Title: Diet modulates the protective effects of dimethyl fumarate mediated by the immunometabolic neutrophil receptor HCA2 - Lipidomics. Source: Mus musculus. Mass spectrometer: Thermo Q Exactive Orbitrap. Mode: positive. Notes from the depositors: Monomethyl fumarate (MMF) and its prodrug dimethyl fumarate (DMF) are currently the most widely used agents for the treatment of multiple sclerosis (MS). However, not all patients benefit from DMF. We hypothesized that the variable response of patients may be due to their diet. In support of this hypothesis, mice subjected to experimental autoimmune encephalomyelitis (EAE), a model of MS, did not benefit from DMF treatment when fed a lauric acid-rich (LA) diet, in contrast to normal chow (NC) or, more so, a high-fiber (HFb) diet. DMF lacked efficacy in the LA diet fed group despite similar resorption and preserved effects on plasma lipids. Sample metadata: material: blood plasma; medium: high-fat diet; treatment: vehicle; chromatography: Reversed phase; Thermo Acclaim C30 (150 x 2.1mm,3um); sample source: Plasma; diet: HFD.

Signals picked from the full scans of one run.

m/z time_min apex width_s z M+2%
745.597 16.00 3.2e5 18 - -
796.624 16.00 3.2e5 13 - -
949.614 16.00 2.9e5 17 1 45
667.470 16.00 2.8e5 19 1 -
1085.588 16.00 2.7e5 16 1 -
1177.622 16.00 2.3e5 20 1 -
976.631 16.00 2.3e5 18 1 -
824.169 16.00 2.2e5 10 - -
836.617 16.00 1.9e5 41 - -
771.613 16.00 1.9e5 17 - -
891.655 16.05 5.4e6 15 1 14
959.642 16.05 1.9e6 16 1 15
1027.630 16.05 1.4e6 16 1 18
948.743 16.05 1.3e6 10 1 -
1095.618 16.05 9.1e5 16 1 20
964.737 16.05 8.8e5 10 1 -
908.645 16.05 5.5e5 16 1 -
1109.634 16.05 3.2e5 16 1 -
973.657 16.05 3.2e5 16 1 -
585.431 16.05 3.0e5 19 1 -
517.462 16.05 2.8e5 9 1 -
1231.593 16.05 2.7e5 18 1 33
797.628 16.05 2.6e5 20 1 -
764.592 16.05 2.4e5 13 1 -
671.523 16.05 1.9e5 8 - -
1044.619 16.05 1.8e5 16 1 -
904.716 16.08 5.2e5 17 1 13
1163.606 16.08 5.1e5 17 1 23
830.664 16.08 2.9e5 27 1 -
1017.601 16.08 2.9e5 16 1 44
846.293 16.11 8.4e6 10 1 70
829.267 16.13 2.0e5 10 - -
830.268 16.13 2.0e5 10 - -
876.685 16.16 8.2e5 26 1 -
831.700 16.16 2.6e5 8 - -
832.620 16.18 7.1e5 13 1 -
669.619 16.18 6.2e5 14 - -
854.602 16.18 5.0e5 13 1 -
990.578 16.18 2.4e5 9 1 -
810.638 16.22 2.8e6 12 1 15
429.373 16.22 5.1e5 13 1 -
856.619 16.22 2.7e5 13 1 -
922.590 16.22 2.1e5 12 1 -
772.621 16.22 2.1e5 16 1 -
1024.627 16.22 2.0e5 12 1 -
780.673 16.25 4.0e6 12 1 14
798.684 16.25 3.5e6 12 1 17
852.689 16.25 2.9e6 13 1 -
618.619 16.25 1.7e6 12 1 10
830.710 16.25 1.2e6 12 1 19
668.656 16.25 1.1e6 12 1 10
834.638 16.25 1.1e6 12 1 33
656.597 16.25 8.1e5 12 1 -
998.760 16.25 5.0e5 21 1 -
888.649 16.25 3.1e5 12 1 20
600.609 16.25 2.7e5 12 1 -
650.646 16.25 2.4e5 10 1 -
671.560 16.28 2.0e6 12 1 18
619.528 16.28 1.8e6 12 1 9
758.607 16.28 6.1e5 14 1 -
631.567 16.28 4.9e5 9 1 16
666.604 16.28 3.6e5 9 1 19
616.604 16.28 3.1e5 12 1 -
579.536 16.28 2.4e5 9 1 -
780.592 16.28 1.9e5 14 1 -
605.552 16.32 9.4e5 11 1 11
640.589 16.32 7.1e5 11 1 8
880.678 16.32 6.5e5 13 1 29
645.544 16.35 4.3e6 11 1 10
878.701 16.35 3.0e6 21 1 12
776.655 16.35 1.3e6 21 1 14
661.540 16.35 5.3e5 13 1 -
900.683 16.35 3.7e5 19 1 -
577.518 16.41 3.9e5 12 1 -
786.638 16.41 2.0e5 12 - -
808.623 16.43 1.3e6 13 1 -
576.536 16.43 9.4e5 11 1 8
581.491 16.43 4.7e5 9 1 -
830.604 16.43 3.5e5 13 1 -
597.466 16.43 3.1e5 9 1 -
852.589 16.43 3.1e5 11 1 -
980.281 16.43 3.0e5 11 - -
603.534 16.43 2.9e5 12 1 -
974.755 16.43 1.9e5 13 1 24
981.282 16.46 3.1e5 11 1 53
734.607 16.46 2.8e5 14 1 -
802.667 16.49 3.7e6 21 1 13
824.650 16.49 5.6e5 24 1 -
858.635 16.49 2.0e5 11 1 -
1229.113 16.49 2.0e5 7 - -
630.619 16.52 1.0e7 10 1 11
648.629 16.52 4.9e6 10 1 11
1318.234 16.52 2.5e6 9 1 44
612.608 16.52 1.1e6 10 1 12
836.652 16.52 8.2e5 11 - -
841.718 16.52 8.1e5 14 1 -
686.585 16.52 7.2e5 10 1 15
1022.757 16.52 3.1e5 16 1 -
707.679 16.52 2.8e5 10 1 -
706.682 16.52 2.3e5 10 - -
760.622 16.56 2.0e6 16 1 13
856.676 16.56 1.7e6 21 1 18
850.666 16.56 1.1e6 34 1 -
619.602 16.56 6.9e5 16 1 -
782.604 16.56 5.5e5 13 1 -
804.586 16.56 4.6e5 13 1 -
810.682 16.56 3.4e5 8 1 -
687.554 16.56 2.9e5 13 1 -
872.573 16.56 2.2e5 11 1 47
749.548 16.60 1.8e6 11 1 16
744.592 16.60 7.8e5 11 1 -
727.566 16.60 7.4e5 14 1 18
803.700 16.62 7.5e5 14 1 -
935.732 16.62 4.1e5 18 1 -
930.776 16.62 2.2e5 16 - -
852.683 16.66 6.3e6 21 1 -
713.568 16.66 2.6e6 13 1 12
676.620 16.66 2.4e6 10 1 -
671.558 16.66 2.8e5 19 - -
889.687 16.66 2.2e5 9 - -
878.661 16.66 2.1e5 24 - -
622.612 16.71 5.4e6 12 1 -
1266.198 16.71 2.5e6 9 1 -
810.637 16.71 2.4e6 13 1 30
654.639 16.71 2.2e6 13 1 -
818.662 16.71 2.0e6 16 1 17
708.612 16.71 1.9e6 12 1 -
874.665 16.71 1.5e6 13 1 -
586.590 16.71 1.3e6 12 1 -
870.692 16.71 1.2e6 15 1 -
1491.312 16.71 1.1e6 9 - -
1000.769 16.71 9.7e5 15 1 17
1335.175 16.71 6.0e5 8 1 -
832.618 16.71 5.5e5 13 1 -
669.618 16.71 5.3e5 13 - -
784.620 16.71 4.6e5 10 1 -
660.567 16.71 4.2e5 12 - -
1191.634 16.71 3.7e5 22 1 -
519.440 16.71 3.6e5 8 - -
772.658 16.71 3.5e5 24 1 -
1100.606 16.71 2.9e5 15 1 -
636.628 16.71 2.7e5 13 - -
854.602 16.71 2.6e5 12 - -
264.267 16.71 2.5e5 18 - -
932.790 16.71 2.1e5 34 - -
836.615 16.71 1.9e5 36 - -
1652.371 16.76 8.0e6 11 1 57
1459.285 16.76 6.1e6 11 1 52
973.655 16.76 4.3e6 15 1 18
877.725 16.76 3.8e6 17 1 17
1630.389 16.76 3.0e6 11 1 58
912.764 16.76 2.7e6 17 1 -
1041.643 16.76 2.6e6 19 1 19
1732.408 16.76 2.1e6 13 1 63
838.181 16.76 1.8e6 11 1 -
1245.026 16.76 1.6e6 11 2 -
922.657 16.76 1.3e6 15 1 18
1720.357 16.76 1.2e6 8 - -
895.638 16.76 1.1e6 18 1 38
1279.020 16.76 9.6e5 10 2 -
919.683 16.76 9.5e5 18 1 -
1347.510 16.76 9.4e5 8 1 -
778.606 16.76 9.0e5 13 1 -
1313.015 16.76 8.4e5 8 2 -
854.656 16.76 8.2e5 13 - -
987.672 16.76 7.5e5 18 1 -
1381.501 16.76 7.0e5 13 - -
1024.769 16.76 6.9e5 13 1 -
906.170 16.76 6.7e5 13 - -
1055.659 16.76 6.6e5 18 1 -
874.747 16.76 5.7e5 8 - -
1539.326 16.76 4.9e5 11 1 -
797.690 16.76 4.9e5 19 - -
1031.613 16.76 4.7e5 23 1 41
840.643 16.76 4.3e5 13 1 -
1382.004 16.76 3.9e5 10 - -
939.659 16.76 3.7e5 13 2 -
597.487 16.76 3.7e5 15 - -
1710.431 16.76 3.6e5 10 - -
1789.352 16.76 3.6e5 8 - -
871.672 16.76 3.6e5 10 2 -
974.156 16.76 3.3e5 17 - -
1058.631 16.76 3.1e5 19 1 -
1449.488 16.76 2.9e5 12 - -
1194.606 16.76 2.7e5 13 - -
1126.621 16.76 2.6e5 19 1 -
935.649 16.76 2.5e5 12 - -
1414.993 16.76 2.4e5 10 2 -
1007.646 16.76 2.4e5 15 2 -
955.789 16.76 2.4e5 21 - -
953.792 16.76 2.3e5 24 - -
934.646 16.76 2.2e5 17 - -
1075.635 16.76 2.0e5 12 - -
828.682 16.81 4.2e6 21 1 16
1109.631 16.81 1.6e6 19 1 21
1177.618 16.81 9.7e5 22 1 23
1123.648 16.81 6.8e5 17 1 -
963.626 16.81 5.9e5 19 1 36
904.715 16.81 5.6e5 30 - -
990.645 16.81 5.0e5 19 1 -
1245.604 16.81 4.6e5 21 1 26
1167.591 16.81 2.9e5 22 1 45
948.738 16.81 2.8e5 10 - -
1313.593 16.81 2.5e5 25 1 -
899.651 16.81 2.2e5 13 - -
1192.784 16.81 2.0e5 19 - -
967.638 16.81 2.0e5 15 - -
1042.146 16.81 1.9e5 10 - -
844.677 16.84 2.7e6 21 1 17
866.658 16.84 6.4e5 17 1 -
629.547 16.84 4.6e5 15 - -
1099.602 16.84 3.1e5 22 - -
1020.737 16.84 2.0e5 8 - -
917.719 16.89 6.8e6 19 1 -
998.756 16.89 1.2e6 11 1 -
937.744 16.89 8.3e5 22 1 -
933.692 16.89 7.0e5 19 1 -
911.729 16.89 3.1e5 21 - -
1259.624 16.89 1.9e5 25 - -
812.698 16.92 9.3e6 11 1 15
632.633 16.92 5.5e6 11 1 10
1649.371 16.92 2.6e6 9 1 60
1646.369 16.92 1.0e6 6 1 66
786.637 16.92 9.2e5 12 1 -
614.623 16.92 7.4e5 11 1 -
902.665 16.92 7.3e5 11 1 17
1730.415 16.92 4.4e5 14 - -
954.786 16.92 4.3e5 21 - -
1106.628 16.92 2.7e5 8 1 -
1717.356 16.92 2.5e5 11 - -
970.651 16.92 2.1e5 9 - -
892.639 16.92 2.1e5 9 - -
865.688 16.94 4.4e5 16 - -
1038.642 16.94 4.2e5 9 1 -
808.620 16.94 2.0e5 9 1 -
920.311 16.99 4.5e6 10 1 81
891.704 16.99 9.2e5 15 1 -
863.669 16.99 2.3e5 22 1 -
1026.788 16.99 2.2e5 12 1 -
881.717 16.99 2.0e5 23 - -
894.695 17.02 4.6e6 15 1 22
670.611 17.02 3.6e6 11 1 26
630.619 17.02 1.6e6 11 1 -
650.645 17.02 7.9e5 11 1 -
648.629 17.02 7.7e5 11 1 -
916.675 17.02 5.1e5 14 1 -
734.630 17.02 3.9e5 13 1 16
950.758 17.02 3.4e5 11 1 -
984.665 17.02 2.0e5 18 1 -
661.539 17.02 1.9e5 8 1 -
889.689 17.02 1.8e5 26 1 -
739.585 17.04 4.8e5 13 1 17
841.719 17.04 4.0e5 18 1 -
687.554 17.04 2.0e5 7 1 -
765.601 17.08 3.3e6 10 1 14
599.504 17.08 4.4e5 20 1 -
781.578 17.08 3.7e5 10 - -
760.646 17.11 2.6e6 10 1 15
1000.775 17.11 1.6e6 10 1 24
974.759 17.11 2.9e5 10 1 -
1022.757 17.11 2.2e5 9 1 -
609.488 17.11 1.9e5 10 1 -
665.551 17.13 1.2e6 10 1 12
889.632 17.13 2.1e5 8 1 38
646.612 17.16 4.4e6 9 1 10
624.630 17.16 3.0e6 9 1 10
606.619 17.16 7.6e5 11 1 11
1054.300 17.19 3.7e5 11 1 95
684.628 17.19 3.3e5 11 1 -
810.662 17.19 2.5e5 12 1 71
915.706 17.22 1.5e6 13 1 -
910.751 17.22 5.6e5 13 1 -
701.548 17.22 3.4e5 13 1 -
870.696 17.29 8.5e6 18 1 16
892.676 17.29 9.5e5 16 1 -
747.630 17.29 6.1e5 10 1 17
769.611 17.29 5.5e5 11 1 18
960.665 17.29 3.9e5 17 1 17
840.706 17.29 2.1e5 15 - -
976.775 17.32 5.8e5 12 1 28
866.698 17.32 3.4e5 22 - -
819.723 17.32 2.9e5 15 1 -
836.695 17.32 2.4e5 10 - -
751.624 17.32 2.4e5 10 1 -
690.637 17.35 7.8e6 11 1 11
668.655 17.35 6.4e6 11 1 13
650.645 17.35 8.6e5 11 1 14
1326.260 17.35 8.5e5 7 1 40
1358.287 17.35 2.7e5 8 1 48
706.612 17.35 2.6e5 10 1 -
986.758 17.35 2.1e5 11 1 -
618.619 17.38 6.1e6 11 1 11
636.629 17.38 3.0e6 11 1 11
1294.234 17.38 7.2e5 7 1 44
600.608 17.38 6.6e5 11 1 -
867.705 17.38 4.9e5 21 1 -
939.761 17.38 3.8e5 11 1 18
674.585 17.38 3.5e5 13 1 -
829.717 17.47 3.5e6 17 1 15
917.721 17.47 2.6e6 20 1 -
912.767 17.47 2.0e6 20 1 -
851.699 17.47 7.2e5 17 1 -
933.696 17.47 2.5e5 20 1 -
954.790 17.47 2.5e5 15 - -
728.656 17.47 2.0e5 12 1 -
791.617 17.50 1.2e6 11 1 15
786.662 17.50 9.9e5 11 1 -
733.612 17.50 4.9e5 19 1 -
848.696 17.53 5.7e5 10 1 19
707.595 17.57 5.0e5 11 1 11
1026.790 17.57 2.0e5 16 1 -
647.559 17.60 1.0e6 10 1 9
962.757 17.60 3.9e5 11 1 -
956.803 17.60 3.3e5 15 1 -
858.691 17.60 3.0e5 15 1 -
984.740 17.60 2.7e5 12 1 -
955.800 17.60 2.1e5 19 - -
607.567 17.60 2.1e5 10 1 -
1006.722 17.60 1.9e5 11 1 -
842.698 17.60 1.9e5 25 1 21
919.736 17.63 8.7e6 14 1 -
879.744 17.63 3.4e6 14 1 19
893.721 17.63 3.3e6 17 1 -
914.782 17.63 2.4e6 15 1 -
853.729 17.63 1.2e6 14 1 21
634.650 17.63 8.2e5 9 1 10
888.766 17.63 8.1e5 17 1 -
935.709 17.63 7.7e5 14 1 -
656.632 17.63 4.8e5 9 1 -
597.488 17.63 2.8e5 14 1 -
909.694 17.63 2.5e5 14 1 -
994.331 17.68 1.9e6 11 1 90
689.569 17.68 9.5e5 14 1 12
684.613 17.68 5.2e5 14 1 15
988.775 17.68 2.8e5 14 1 -
673.575 17.68 2.3e5 12 - -
628.375 17.71 1.8e6 11 1 10
715.586 17.71 1.6e6 11 1 13
906.720 17.71 1.1e6 11 1 19
710.630 17.71 9.9e5 13 1 13
911.674 17.71 9.8e5 11 1 21
965.807 17.71 3.8e5 16 1 24
836.652 17.71 3.1e5 11 - -
521.457 17.71 2.4e5 9 - -
960.785 17.73 3.3e5 10 1 -
660.627 17.78 1.4e6 11 1 10
608.634 17.78 9.2e5 9 1 9
605.548 17.78 6.0e5 11 1 -
630.616 17.78 5.8e5 9 1 -
817.632 17.78 5.7e5 13 1 21
812.677 17.78 4.8e5 13 - -
813.684 17.78 4.0e5 30 1 -
1128.317 17.78 3.7e5 9 1 104
631.564 17.78 3.5e5 13 1 -
638.645 17.81 9.2e5 11 1 11
1028.806 17.81 2.9e5 11 1 30
788.654 17.81 2.8e5 16 1 -
620.634 17.81 2.1e5 11 1 -
736.645 17.84 8.5e6 10 1 14
519.441 17.84 2.2e6 8 1 -
757.574 17.84 1.2e6 8 - -
439.378 17.84 4.3e5 10 1 -
1460.213 17.84 2.7e5 8 1 63
701.548 17.86 2.4e5 11 1 -
830.698 17.91 1.4e6 26 1 -
838.668 17.91 3.5e5 9 - -
839.669 17.91 3.1e5 11 1 -
704.652 17.91 2.8e5 16 1 -
683.594 17.91 2.1e5 11 - -
852.681 17.91 2.1e5 23 - -
861.657 17.91 1.9e5 12 1 -
1391.237 17.95 1.3e6 9 1 51
804.683 17.95 4.5e5 24 1 20
682.670 17.95 3.3e5 11 1 -
876.589 17.95 2.5e5 10 - -
884.709 17.95 2.4e5 18 - -
885.714 17.95 2.3e5 14 - -
1349.225 17.95 2.1e5 11 1 -
1026.786 17.95 2.0e5 9 1 -
367.335 17.95 1.9e5 9 - -
1322.262 17.97 9.2e6 8 1 45
614.622 17.97 3.4e6 10 1 10
688.599 17.97 1.0e6 11 1 17
740.613 17.97 5.3e5 11 - -
602.622 17.97 4.0e5 11 1 -
264.268 17.97 3.7e5 10 - -
709.693 17.97 3.7e5 11 1 -
944.576 17.97 3.5e5 10 1 -
708.697 17.97 3.3e5 11 - -
1012.562 17.97 2.2e5 8 - -
1571.386 17.97 2.0e5 10 1 60
1361.203 17.97 2.0e5 14 1 -
762.659 18.01 3.7e6 12 1 15
767.615 18.01 3.6e6 12 1 15
912.764 18.01 1.2e6 15 1 -
1417.251 18.01 1.0e6 10 1 46
601.518 18.01 9.5e5 14 1 -
575.503 18.01 4.5e5 17 1 -
783.590 18.01 3.3e5 8 - -
463.377 18.01 2.4e5 10 - -
